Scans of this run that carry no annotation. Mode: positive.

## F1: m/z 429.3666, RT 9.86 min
<masses>165.0665 177.0670 191.0845 163.0873 149.0700 205.1016 166.0690 429.3663 219.1186 175.0880 201.1060 137.0675 159.0905 135.0527 261.1696 233.1358 206.1048 177.1025</masses>
<heights>100 18 16 15 14 12 12 11 9 7 7 5 5 4 4 4 3 3</heights>

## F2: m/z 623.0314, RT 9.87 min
<masses>623.0316 540.0035 477.9840 558.0125 475.9892 393.9618 455.9814 415.9666 541.0066 331.9435 413.9679 289.9297 457.9769 559.0178 351.9502 269.9206</masses>
<heights>100 87 32 25 20 16 15 12 11 10 9 6 5 5 5 4</heights>

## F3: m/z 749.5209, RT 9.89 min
<masses>749.5210 497.3056 493.2726 498.3065 184.0511 746.5690 747.5603 313.2585 494.2782 383.3564 239.2205 689.5098 309.2294 475.3221 377.2265 109.0681 132.0724 495.2821</masses>
<heights>100 17 6 5 5 4 2 2 2 2 1 1 1 1 1 1 1 1</heights>

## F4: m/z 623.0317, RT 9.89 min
<masses>623.0320 540.0038 477.9843 558.0150 393.9626 475.9885 455.9821 413.9697 331.9412 541.0080 415.9638 351.9482 457.9768 289.9310 478.9827 287.9328 353.9432 84.9929</masses>
<heights>100 93 34 31 19 19 17 13 11 10 10 7 5 5 5 4 4 4</heights>

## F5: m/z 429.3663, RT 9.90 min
<masses>165.0663 163.0878 205.1023 177.0675 191.0845 429.3620 166.0689 149.0699 219.1187 427.2978 175.0882 233.1359 159.0909 201.1067 345.2679 137.0674 192.0918 206.1036</masses>
<heights>100 22 18 18 18 17 15 13 12 6 5 5 4 4 4 4 4 4</heights>

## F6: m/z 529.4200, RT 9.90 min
<masses>529.4193 527.4016 443.3441 391.3076 271.1494 444.3490 105.0401 173.1114 215.1311 147.0890 83.0484 109.0742 392.3081 158.9394 225.1470 273.1653 526.5875 513.3659</masses>
<heights>100 25 5 4 3 3 2 2 1 1 1 1 1 1 1 1 1 1</heights>

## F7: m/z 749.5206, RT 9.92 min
<masses>749.5204 497.3050 493.2733 498.3105 184.0507 746.5610 494.2768 313.2609 747.5571 383.3605 499.3120 747.5951 239.2171 475.3216 689.5087 309.2305 314.2681 104.0756</masses>
<heights>100 15 7 4 3 2 2 2 1 1 1 1 1 1 1 1 1 1</heights>

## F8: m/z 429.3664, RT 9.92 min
<masses>165.0666 191.0847 177.0682 429.3671 205.1021 166.0701 219.1198 149.0700 427.2978 175.0870 163.0880 137.0697 173.1075 179.0840 109.0699 95.0529 167.0450 90.9447</masses>
<heights>100 21 20 17 17 12 11 10 9 8 7 6 5 4 4 4 4 4</heights>

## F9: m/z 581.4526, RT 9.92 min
<masses>325.2027 581.4525 326.2063 579.4352 578.4293 327.2146 323.1869 161.1075 159.0918 145.0753 307.1899</masses>
<heights>100 75 26 26 10 9 8 4 4 3 3</heights>

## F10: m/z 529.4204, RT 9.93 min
<masses>529.4205 527.4033 429.3280 158.9373 526.3956 512.4117 389.3006</masses>
<heights>100 68 5 3 3 2 2</heights>

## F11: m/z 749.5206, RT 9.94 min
<masses>749.5205 497.3048 493.2733 498.3088 313.2619 494.2763 239.2199 475.3205 499.3115 243.0661 309.2287 184.0500 746.5605 314.2643 91.0048</masses>
<heights>100 17 7 5 2 2 1 1 1 1 1 1 1 1 1</heights>

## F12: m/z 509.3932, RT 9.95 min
<masses>509.3929 256.2456 283.2475 284.2527 119.0577 264.2501 257.2518 507.3310 507.2519 196.1110 507.2986 201.1471 256.1967 85.0647 254.2293 88.0421 506.2767 253.1336</masses>
<heights>100 5 3 2 2 2 2 1 1 1 1 1 1 1 1 1 1 1</heights>

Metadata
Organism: Sarcophyton glaucum
Mass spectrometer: maXis
Study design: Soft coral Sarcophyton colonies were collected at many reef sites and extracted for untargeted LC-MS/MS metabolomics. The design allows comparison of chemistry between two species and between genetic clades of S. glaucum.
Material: soft coral tissue, dried
Latitude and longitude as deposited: 7.83 N, 134.52 E
Genotype: clade D
Method: C18 reverse phase, ESI positive, maXis
Extract: dichloromethane-methanol (1:1)
Project: Sarcophyton coral samples from Palau
